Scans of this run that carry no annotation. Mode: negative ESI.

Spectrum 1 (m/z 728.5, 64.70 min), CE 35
over 33%:
281.2, 267.2
8 to 33%:
709.8, 659.2, 478.1, 282.3, 268.3
up to 8%:
660.2, 295.3, 253.2

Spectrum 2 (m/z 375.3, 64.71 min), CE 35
over 33%:
330.7, 329.8
8 to 33%:
357.5, 356.2, 334.1, 332.0, 328.9, 306.9, 291.0, 277.8

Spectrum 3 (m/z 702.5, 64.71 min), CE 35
over 33%:
267.2
8 to 33%:
452.2, 268.2, 255.1
up to 8%:
686.4, 683.5, 599.4, 447.2, 281.2, 256.1

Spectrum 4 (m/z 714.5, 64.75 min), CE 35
over 33%:
279.2, 277.2, 255.2
8 to 33%:
452.2, 280.3
up to 8%:
460.2, 459.3, 453.2, 278.2, 256.2

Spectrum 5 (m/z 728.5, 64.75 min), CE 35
over 33%:
281.2, 267.2
8 to 33%:
709.9, 659.3, 478.2, 282.3, 268.2
up to 8%:
668.3, 660.2, 295.2

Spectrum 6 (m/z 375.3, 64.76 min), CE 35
over 33%:
331.0, 329.6, 328.8
8 to 33%:
360.1, 356.3, 331.9, 316.6, 315.2, 306.9, 306.0

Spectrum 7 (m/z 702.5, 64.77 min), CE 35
over 33%:
267.2, 255.2
8 to 33%:
452.2, 268.3
up to 8%:
685.5, 684.6, 683.5, 453.2, 281.2, 256.2

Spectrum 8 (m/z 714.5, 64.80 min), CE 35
over 33%:
279.2, 277.1, 255.2
8 to 33%:
452.2, 280.3
up to 8%:
460.2, 459.1, 453.2, 278.1, 256.2

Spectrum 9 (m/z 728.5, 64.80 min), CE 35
over 33%:
281.2, 267.2
8 to 33%:
710.0, 660.3, 659.2, 478.2, 295.2, 282.2, 268.2
up to 8%:
253.2

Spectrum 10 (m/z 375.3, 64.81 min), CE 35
over 33%:
373.6, 358.3, 357.0, 356.2, 330.9, 328.8
8 to 33%:
354.8, 331.9, 329.8, 304.0

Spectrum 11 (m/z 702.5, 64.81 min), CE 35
over 33%:
267.2
8 to 33%:
452.2, 268.2, 255.2
up to 8%:
684.7, 683.5, 599.3, 460.8, 447.2, 256.3

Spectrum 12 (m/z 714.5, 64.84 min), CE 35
over 33%:
279.2, 277.1, 255.2
8 to 33%:
452.2, 280.2, 278.4
up to 8%:
460.4, 459.2, 453.3, 256.2

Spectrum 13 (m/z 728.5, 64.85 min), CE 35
over 33%:
281.3, 267.1
8 to 33%:
710.0, 660.2, 659.1, 478.2, 268.2, 253.2
up to 8%:
295.4, 282.3

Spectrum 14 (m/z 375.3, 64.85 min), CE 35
over 33%:
359.2, 331.9, 330.7, 328.6, 306.9
8 to 33%:
357.2, 356.1, 329.8, 316.8, 307.9

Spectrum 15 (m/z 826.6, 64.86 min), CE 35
over 33%:
766.2
8 to 33%:
767.3, 764.3
up to 8%:
780.2, 778.1

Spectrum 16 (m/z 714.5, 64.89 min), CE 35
over 33%:
279.1, 277.1, 255.3
8 to 33%:
452.2, 280.1, 278.3
up to 8%:
668.3, 459.2, 453.3, 256.3

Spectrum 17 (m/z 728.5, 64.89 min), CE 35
over 33%:
281.2, 267.2
8 to 33%:
710.0, 659.2, 478.1, 295.3, 282.2, 268.3
up to 8%:
660.4, 253.3

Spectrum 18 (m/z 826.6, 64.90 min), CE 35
over 33%:
766.3
8 to 33%:
767.3, 764.3
up to 8%:
780.5, 779.2

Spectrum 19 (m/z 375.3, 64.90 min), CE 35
over 33%:
330.8, 329.8
8 to 33%:
375.2, 372.7, 357.6, 356.3, 331.9, 328.7, 310.1, 307.0

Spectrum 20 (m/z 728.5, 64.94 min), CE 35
over 33%:
281.1, 267.2
8 to 33%:
710.1, 659.2, 478.3, 295.3, 268.2, 253.2
up to 8%:
660.3, 282.2

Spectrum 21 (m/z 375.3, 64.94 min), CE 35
over 33%:
357.3, 330.9, 330.2, 328.9
8 to 33%:
374.9, 356.1, 331.8, 329.6, 308.4, 290.1

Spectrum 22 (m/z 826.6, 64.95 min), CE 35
over 33%:
766.4, 765.8
8 to 33%:
767.4, 764.3
up to 8%:
780.3, 779.2, 279.3

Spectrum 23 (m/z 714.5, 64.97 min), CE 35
over 33%:
279.2, 277.1, 255.2
8 to 33%:
452.1, 280.3, 278.2
up to 8%:
460.3, 459.2, 453.2, 256.3

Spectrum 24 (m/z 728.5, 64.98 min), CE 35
over 33%:
281.2, 267.2
8 to 33%:
710.0, 659.2, 478.1, 295.3, 282.2, 268.3, 253.2
up to 8%:
660.3

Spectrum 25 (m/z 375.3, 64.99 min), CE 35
over 33%:
357.2, 330.9, 329.8, 328.7
8 to 33%:
373.3, 360.0, 359.1, 332.2, 307.7, 289.7

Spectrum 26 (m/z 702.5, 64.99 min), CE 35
over 33%:
267.2
8 to 33%:
452.2, 268.3, 255.3
up to 8%:
702.7, 685.3, 683.6, 453.2, 447.3, 281.2

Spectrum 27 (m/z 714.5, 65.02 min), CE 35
over 33%:
279.2, 277.2, 255.2
8 to 33%:
452.1, 280.2, 278.4
up to 8%:
459.2, 453.2, 281.2, 256.3

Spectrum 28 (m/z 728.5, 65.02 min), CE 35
over 33%:
281.2, 267.1
8 to 33%:
709.9, 659.2, 478.2, 295.1, 268.2
up to 8%:
660.3, 479.3, 282.2

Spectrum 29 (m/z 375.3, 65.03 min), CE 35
over 33%:
330.8, 329.8
8 to 33%:
372.4, 357.8, 357.1, 356.1, 332.0, 328.9, 289.1
up to 8%:
310.7

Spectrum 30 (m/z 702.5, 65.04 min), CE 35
over 33%:
267.1
8 to 33%:
452.2, 268.3, 255.2
up to 8%:
685.5, 656.6, 599.5, 453.2, 281.2, 256.3

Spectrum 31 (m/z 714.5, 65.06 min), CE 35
over 33%:
279.2, 277.2, 255.2
8 to 33%:
452.2, 280.2, 278.2
up to 8%:
460.1, 459.3, 453.2, 256.3

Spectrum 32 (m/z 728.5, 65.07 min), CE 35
over 33%:
281.1, 267.1
8 to 33%:
710.0, 660.3, 659.3, 478.2, 268.3
up to 8%:
295.3, 282.3, 253.2

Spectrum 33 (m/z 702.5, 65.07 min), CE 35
over 33%:
267.1
8 to 33%:
452.2, 268.3, 255.2
up to 8%:
685.4, 684.7, 683.4, 599.3, 447.2, 256.2

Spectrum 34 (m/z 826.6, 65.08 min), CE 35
over 33%:
766.3
8 to 33%:
767.4, 764.3
up to 8%:
780.3, 779.3, 778.1, 279.2

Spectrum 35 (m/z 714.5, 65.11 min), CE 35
over 33%:
279.2, 277.1, 255.2
8 to 33%:
452.2, 280.3, 278.3
up to 8%:
476.3, 459.1, 453.4, 256.2

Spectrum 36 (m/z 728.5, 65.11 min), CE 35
over 33%:
281.2, 267.1
8 to 33%:
710.2, 660.2, 659.1, 478.2, 268.2
up to 8%:
668.1, 295.2, 282.3

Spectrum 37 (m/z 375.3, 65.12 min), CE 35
over 33%:
330.6, 329.6, 328.8, 327.6, 291.3
8 to 33%:
356.4, 355.1, 316.4, 315.6, 238.9

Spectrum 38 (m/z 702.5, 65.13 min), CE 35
over 33%:
267.1
8 to 33%:
452.1, 268.1, 255.3
up to 8%:
685.6, 684.5, 683.4, 654.2, 453.2, 256.3

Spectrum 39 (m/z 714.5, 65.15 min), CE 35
over 33%:
279.2, 277.2, 255.2
8 to 33%:
452.3, 280.3, 278.3, 256.2
up to 8%:
476.3, 459.2, 453.3

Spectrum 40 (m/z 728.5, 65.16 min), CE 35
over 33%:
281.2, 267.2
8 to 33%:
710.2, 660.4, 659.3, 478.2, 282.3, 268.1
up to 8%:
505.2, 295.2

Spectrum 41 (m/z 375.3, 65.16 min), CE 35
over 33%:
356.1, 330.9, 329.8
8 to 33%:
358.8, 358.1, 331.9, 328.8, 289.8, 284.3, 271.5

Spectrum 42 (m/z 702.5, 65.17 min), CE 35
over 33%:
267.2
8 to 33%:
452.2, 268.2, 255.3
up to 8%:
685.6, 684.6, 683.4, 453.2, 281.2, 256.3

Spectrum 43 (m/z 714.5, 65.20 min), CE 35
over 33%:
279.2, 277.2, 255.2
8 to 33%:
452.2, 280.2, 278.2
up to 8%:
460.1, 459.2, 453.2, 256.2

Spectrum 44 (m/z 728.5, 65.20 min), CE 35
over 33%:
281.3, 267.2
8 to 33%:
659.2, 478.2, 295.2, 268.3, 253.2
up to 8%:
711.3, 710.1, 505.2

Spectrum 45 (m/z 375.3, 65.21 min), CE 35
over 33%:
331.6, 330.7, 329.6, 328.5
8 to 33%:
375.3, 358.1, 357.4, 332.6, 307.0, 305.9

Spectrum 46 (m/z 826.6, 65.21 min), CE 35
over 33%:
766.3
8 to 33%:
767.4, 765.6, 764.3
up to 8%:
780.3, 779.3

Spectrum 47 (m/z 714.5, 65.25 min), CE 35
over 33%:
279.2, 277.1, 255.1
8 to 33%:
452.2, 280.2, 278.2
up to 8%:
671.0, 459.3, 453.2, 256.2

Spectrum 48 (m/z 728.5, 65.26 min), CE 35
over 33%:
281.3, 267.2
8 to 33%:
710.1, 659.3, 505.2, 478.3, 295.4, 268.3
up to 8%:
660.3, 282.4

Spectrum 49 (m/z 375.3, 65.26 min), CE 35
over 33%:
330.6, 329.1
8 to 33%:
359.4, 357.3, 338.5, 328.3, 316.9, 309.3, 307.5, 290.9

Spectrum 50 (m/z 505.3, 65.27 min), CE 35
over 33%:
431.1, 413.2
8 to 33%:
432.2, 414.3
up to 8%:
459.4, 145.0

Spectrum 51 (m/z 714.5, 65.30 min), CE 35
over 33%:
279.3, 255.2
8 to 33%:
452.1, 280.2, 278.4, 277.2
up to 8%:
459.3, 453.2, 434.3, 256.3

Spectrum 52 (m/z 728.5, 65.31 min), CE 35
over 33%:
281.2, 267.2
8 to 33%:
659.2, 478.2, 268.3
up to 8%:
710.1, 660.3, 505.1, 295.2, 282.2

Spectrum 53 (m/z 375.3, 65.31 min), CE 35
over 33%:
332.0, 330.9, 328.7
8 to 33%:
367.5, 359.0, 357.3, 356.2, 329.9, 306.4, 286.8

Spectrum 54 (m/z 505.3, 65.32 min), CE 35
over 33%:
431.2, 413.2
8 to 33%:
432.2, 414.3
up to 8%:
459.5, 144.9

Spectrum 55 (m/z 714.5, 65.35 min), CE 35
over 33%:
279.2, 255.2
8 to 33%:
452.1, 280.2, 278.2, 277.2
up to 8%:
668.1, 459.2, 453.2, 256.2

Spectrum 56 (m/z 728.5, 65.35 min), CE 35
over 33%:
281.2, 267.2
8 to 33%:
659.1, 505.2, 478.1, 295.3, 282.2, 268.2
up to 8%:
710.0, 668.1

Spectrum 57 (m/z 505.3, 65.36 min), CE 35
over 33%:
431.1, 413.2
8 to 33%:
432.2, 414.3
up to 8%:
285.2, 144.9

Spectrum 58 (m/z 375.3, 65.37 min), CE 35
over 33%:
331.7, 330.7, 328.5
8 to 33%:
359.2, 357.5, 355.1, 329.8, 291.0, 289.8, 132.7

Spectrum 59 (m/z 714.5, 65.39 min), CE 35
over 33%:
279.2, 277.2, 255.2
8 to 33%:
452.2, 280.2, 278.4
up to 8%:
459.2, 453.4, 434.3, 256.2

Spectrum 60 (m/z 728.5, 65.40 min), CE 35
over 33%:
281.2, 267.2
8 to 33%:
659.2, 505.2, 478.2, 295.2, 282.3, 268.2
up to 8%:
710.1, 660.3

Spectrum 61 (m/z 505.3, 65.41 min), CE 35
over 33%:
431.2, 413.2
8 to 33%:
432.2, 414.2
up to 8%:
459.3, 145.0

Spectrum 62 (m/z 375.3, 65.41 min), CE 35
over 33%:
330.7, 329.8, 328.7, 306.8
8 to 33%:
375.3, 355.2, 332.5, 331.9, 305.8, 290.9

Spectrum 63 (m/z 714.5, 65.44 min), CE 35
over 33%:
279.2, 277.2, 255.2
8 to 33%:
452.2, 280.2, 278.6
up to 8%:
670.9, 459.3, 458.2, 256.2

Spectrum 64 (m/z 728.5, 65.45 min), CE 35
over 33%:
281.2, 267.2
8 to 33%:
659.2, 505.2, 478.2, 268.3
up to 8%:
710.0, 667.9, 282.3, 253.2

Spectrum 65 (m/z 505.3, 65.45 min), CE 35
over 33%:
431.2, 413.2
8 to 33%:
432.2, 414.3
up to 8%:
145.0

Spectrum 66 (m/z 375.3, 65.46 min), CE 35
over 33%:
356.0, 330.7, 329.7, 328.8
8 to 33%:
357.4, 334.1, 331.6, 308.1, 291.1, 285.9

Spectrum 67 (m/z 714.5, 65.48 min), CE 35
over 33%:
279.2, 277.2, 255.2
8 to 33%:
452.2, 280.3
up to 8%:
667.6, 459.5, 453.2, 278.2, 256.1

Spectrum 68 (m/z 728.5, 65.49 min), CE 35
over 33%:
281.2, 267.2
8 to 33%:
659.4, 478.3, 268.2
up to 8%:
660.4, 505.3, 295.2, 282.2, 253.2

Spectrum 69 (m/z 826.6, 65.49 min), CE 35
over 33%:
766.3
8 to 33%:
767.4, 764.2
up to 8%:
780.2, 779.1

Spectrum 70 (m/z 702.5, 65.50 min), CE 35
over 33%:
267.2
8 to 33%:
452.1, 268.3, 255.2
up to 8%:
685.4, 684.5, 683.4, 656.2, 447.1, 281.2

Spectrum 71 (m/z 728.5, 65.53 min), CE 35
over 33%:
281.2, 267.2
8 to 33%:
659.3, 478.2, 282.3, 268.2, 253.2
up to 8%:
711.4, 710.0, 660.5

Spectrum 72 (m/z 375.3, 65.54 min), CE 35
over 33%:
331.8, 330.9, 328.8
8 to 33%:
356.3, 334.0, 330.0, 317.1, 307.3, 305.8
up to 8%:
332.7

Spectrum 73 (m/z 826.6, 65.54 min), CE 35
over 33%:
766.3
8 to 33%:
767.4, 764.3
up to 8%:
780.3, 779.3

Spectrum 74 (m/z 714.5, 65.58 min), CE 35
over 33%:
279.2, 277.2, 255.2
8 to 33%:
452.2, 280.2, 278.4
up to 8%:
671.2, 476.4, 453.2, 256.3

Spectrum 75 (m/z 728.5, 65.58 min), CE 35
over 33%:
281.2, 267.2
8 to 33%:
660.5, 659.2, 478.2, 268.3
up to 8%:
710.1, 295.3, 282.3, 253.3

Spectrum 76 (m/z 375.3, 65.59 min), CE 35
over 33%:
330.9, 329.9, 328.9
8 to 33%:
373.1, 359.4, 356.3, 347.1, 331.9, 305.8, 257.1

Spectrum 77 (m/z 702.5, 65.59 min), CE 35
over 33%:
267.2
8 to 33%:
452.2, 268.3, 255.3
up to 8%:
686.6, 685.5, 684.4, 683.6, 281.2, 256.2

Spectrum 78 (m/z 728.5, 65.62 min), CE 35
over 33%:
281.2, 267.2
8 to 33%:
659.2, 478.3, 268.2
up to 8%:
710.0, 660.1, 295.2, 282.2, 253.2

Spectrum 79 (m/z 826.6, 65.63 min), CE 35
over 33%:
766.3
8 to 33%:
767.3, 765.6, 764.3
up to 8%:
780.3, 779.1, 279.3

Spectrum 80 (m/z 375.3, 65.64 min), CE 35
over 33%:
356.1, 330.8, 329.8
8 to 33%:
359.1, 358.3, 357.7, 329.0, 316.8, 305.8, 283.1

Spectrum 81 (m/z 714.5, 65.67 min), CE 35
over 33%:
279.2, 277.1, 255.2
8 to 33%:
452.2, 280.3, 278.3
up to 8%:
459.2, 453.2, 434.2, 256.3

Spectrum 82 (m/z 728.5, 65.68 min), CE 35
over 33%:
281.2, 267.2
8 to 33%:
710.1, 659.2, 478.2, 282.2, 268.2
up to 8%:
668.2, 660.3, 253.2

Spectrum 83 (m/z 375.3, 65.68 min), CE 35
over 33%:
332.7, 331.7, 330.7, 329.9, 328.7
8 to 33%:
360.2, 359.3, 356.3, 305.7, 279.1

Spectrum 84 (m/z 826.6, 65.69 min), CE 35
over 33%:
766.3
8 to 33%:
767.3, 764.3
up to 8%:
779.3

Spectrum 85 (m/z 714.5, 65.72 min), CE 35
over 33%:
279.2, 277.2, 255.2
8 to 33%:
452.2, 280.3, 278.2
up to 8%:
459.3, 458.3, 453.3, 256.1

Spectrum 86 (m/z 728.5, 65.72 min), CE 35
over 33%:
281.2, 267.2
8 to 33%:
659.1, 478.3, 268.3
up to 8%:
710.2, 660.2, 295.3, 282.3, 253.1

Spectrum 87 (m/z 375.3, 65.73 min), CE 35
over 33%:
332.8, 330.8, 329.8, 328.9, 289.8
8 to 33%:
358.1, 356.1, 340.2, 291.1, 249.1

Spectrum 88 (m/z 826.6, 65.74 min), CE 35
over 33%:
766.4
8 to 33%:
767.4, 765.5, 764.3
up to 8%:
780.1, 779.2, 777.9

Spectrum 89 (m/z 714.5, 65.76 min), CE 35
over 33%:
279.2, 277.1, 255.3
8 to 33%:
452.2, 280.2, 278.5
up to 8%:
699.4, 671.1, 459.2, 256.3

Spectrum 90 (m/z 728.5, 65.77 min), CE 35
over 33%:
281.2, 267.2
8 to 33%:
668.2, 659.2, 478.1, 282.3, 268.2
up to 8%:
660.3, 479.3, 295.3

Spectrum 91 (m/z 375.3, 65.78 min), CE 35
over 33%:
356.3, 330.9, 330.1, 328.9, 306.0
8 to 33%:
375.4, 357.9, 332.8, 302.4, 290.5

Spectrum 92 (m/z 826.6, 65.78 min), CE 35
over 33%:
767.4, 766.4
8 to 33%:
765.8, 764.3
up to 8%:
780.1, 779.1, 778.1, 279.2

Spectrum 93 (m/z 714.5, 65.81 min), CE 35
over 33%:
279.2, 277.2, 255.2
8 to 33%:
452.1, 280.2
up to 8%:
459.3, 453.2, 278.2, 256.2

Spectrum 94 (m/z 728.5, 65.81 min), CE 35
over 33%:
281.2, 267.2
8 to 33%:
659.2, 478.2, 295.3, 282.3, 268.2
up to 8%:
709.9, 660.4, 505.2

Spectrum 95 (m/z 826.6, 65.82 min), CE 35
over 33%:
766.3
8 to 33%:
767.3, 764.4
up to 8%:
779.2, 279.2

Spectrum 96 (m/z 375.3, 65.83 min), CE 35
over 33%:
330.9, 329.9, 328.9
8 to 33%:
357.1, 356.4, 331.7, 291.2, 272.7, 248.2, 233.1

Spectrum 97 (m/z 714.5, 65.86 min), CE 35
over 33%:
279.1, 277.2, 255.2
8 to 33%:
452.2, 280.1, 256.3
up to 8%:
459.1, 453.3, 434.2, 278.1

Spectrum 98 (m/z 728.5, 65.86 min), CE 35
over 33%:
281.2, 267.2
8 to 33%:
710.1, 659.2, 478.2, 268.2
up to 8%:
660.3, 295.2, 282.3, 253.3

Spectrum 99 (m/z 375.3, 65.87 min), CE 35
over 33%:
330.8, 329.8, 328.7
8 to 33%:
375.2, 356.3, 332.8, 331.8, 306.5
up to 8%:
372.3, 312.1

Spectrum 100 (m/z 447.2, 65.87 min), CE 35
over 33%:
160.9
8 to 33%:
161.9
up to 8%:
430.2, 429.1, 402.1, 285.3, 279.3, 133.0

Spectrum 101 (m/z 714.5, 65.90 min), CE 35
over 33%:
279.2, 277.2, 255.2
8 to 33%:
452.2, 280.2
up to 8%:
469.2, 459.2, 453.1, 278.2, 256.0

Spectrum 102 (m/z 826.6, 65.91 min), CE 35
over 33%:
767.3, 766.4
8 to 33%:
765.8, 764.3
up to 8%:
780.1, 279.2

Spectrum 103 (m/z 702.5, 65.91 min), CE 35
over 33%:
267.2, 255.2
8 to 33%:
685.6, 452.2, 268.3
up to 8%:
686.5, 453.2, 447.4, 281.3, 256.2

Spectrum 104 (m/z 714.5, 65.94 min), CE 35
over 33%:
452.2, 279.2, 277.1, 255.2
8 to 33%:
280.2, 278.1
up to 8%:
668.1, 460.0, 453.3, 256.1

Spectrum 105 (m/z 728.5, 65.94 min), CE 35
over 33%:
281.2, 267.2
8 to 33%:
709.9, 659.2, 478.3, 295.1, 268.3
up to 8%:
660.2, 282.2, 253.2

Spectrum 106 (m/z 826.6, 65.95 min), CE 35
over 33%:
766.3
8 to 33%:
767.4, 764.4
up to 8%:
780.2, 779.3, 279.3

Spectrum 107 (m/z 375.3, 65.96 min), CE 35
over 33%:
330.7, 328.8
8 to 33%:
357.8, 356.6, 355.2, 329.7, 316.6, 307.4, 306.8, 283.0

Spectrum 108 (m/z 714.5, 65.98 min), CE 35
over 33%:
279.2, 277.2, 255.2
8 to 33%:
452.2, 280.3, 278.4
up to 8%:
453.3, 256.2

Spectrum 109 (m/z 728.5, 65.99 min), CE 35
over 33%:
281.2, 267.2
8 to 33%:
659.4, 478.2, 268.2
up to 8%:
710.2, 660.3, 658.8, 295.3, 282.3

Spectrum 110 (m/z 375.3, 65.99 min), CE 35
over 33%:
331.9, 330.8, 329.7, 328.6
8 to 33%:
354.8, 332.8, 316.2, 307.9, 289.8
up to 8%:
365.2

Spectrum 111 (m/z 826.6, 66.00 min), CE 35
over 33%:
766.2
8 to 33%:
767.3, 764.3
up to 8%:
780.2, 779.4

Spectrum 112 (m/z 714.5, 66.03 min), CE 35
over 33%:
279.2, 277.2, 255.2
8 to 33%:
452.2, 280.3, 278.4
up to 8%:
476.3, 459.4, 453.2, 256.2

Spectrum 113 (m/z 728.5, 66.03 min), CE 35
over 33%:
281.2, 267.2
8 to 33%:
659.2, 478.2, 295.3, 268.3
up to 8%:
660.1, 464.2, 282.3, 253.2

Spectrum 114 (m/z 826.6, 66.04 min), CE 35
over 33%:
766.2
8 to 33%:
767.3, 764.3
up to 8%:
780.2, 779.3

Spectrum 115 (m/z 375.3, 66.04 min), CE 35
over 33%:
330.8, 329.8, 328.8
8 to 33%:
358.6, 356.2, 331.8, 318.5, 317.2, 305.5, 288.9

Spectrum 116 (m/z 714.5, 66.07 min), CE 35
over 33%:
279.2, 277.1, 255.2
8 to 33%:
452.1, 280.3, 278.5
up to 8%:
459.1, 453.4, 434.2, 256.3

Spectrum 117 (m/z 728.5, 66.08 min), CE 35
over 33%:
281.3, 267.2
8 to 33%:
709.9, 659.3, 478.3, 282.4, 268.3
up to 8%:
660.3, 295.4, 253.1

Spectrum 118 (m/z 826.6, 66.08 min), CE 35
over 33%:
766.3
8 to 33%:
767.3, 765.6, 764.3
up to 8%:
779.3, 778.2, 279.2
